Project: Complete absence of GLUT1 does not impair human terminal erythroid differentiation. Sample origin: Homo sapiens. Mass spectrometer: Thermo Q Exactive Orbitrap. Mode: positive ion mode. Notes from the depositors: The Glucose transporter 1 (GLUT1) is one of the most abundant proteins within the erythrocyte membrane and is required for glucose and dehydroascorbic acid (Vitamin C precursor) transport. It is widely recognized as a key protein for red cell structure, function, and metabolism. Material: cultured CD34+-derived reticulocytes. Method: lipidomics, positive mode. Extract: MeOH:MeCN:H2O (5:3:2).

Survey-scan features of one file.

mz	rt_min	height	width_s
499.246	0.51	6.2e4	17
427.232	0.51	2.9e4	5
140.105	0.53	1.4e5	144
362.759	0.53	2.9e4	13
524.964	0.53	2.6e4	7
376.932	0.53	2.4e4	7
154.120	0.55	1.4e5	144
419.267	0.55	1.3e5	6
403.293	0.55	1.1e5	5
222.005	0.55	5.4e4	49
508.990	0.55	4.6e4	14
233.055	0.55	4.4e4	7
179.107	0.58	1.5e5	5
278.188	0.58	1.1e5	5
381.311	0.58	6.8e4	5
295.227	0.58	6.2e4	9
287.244	0.58	5.6e4	21
279.194	0.58	5.5e4	9
335.219	0.58	5.1e4	8
378.931	0.58	2.6e4	7
434.780	0.60	1.7e5	8
439.364	0.60	1.2e5	6
223.064	0.60	1.1e5	6
281.175	0.60	8.0e4	4
277.216	0.60	3.9e4	9
868.553	0.62	9.7e4	5
249.185	0.62	8.9e4	14
984.233	0.62	2.6e4	73
399.089	0.64	1.6e5	5
383.115	0.64	1.5e5	5
413.066	0.64	1.4e5	5
399.145	0.64	1.4e5	5
377.199	0.64	8.0e4	8
298.187	0.64	8.0e4	10
479.095	0.64	7.5e4	6
667.145	0.64	7.0e4	5
651.171	0.64	5.7e4	6
429.040	0.64	3.6e4	14
451.221	0.66	8.5e4	6
136.062	0.66	3.2e4	91
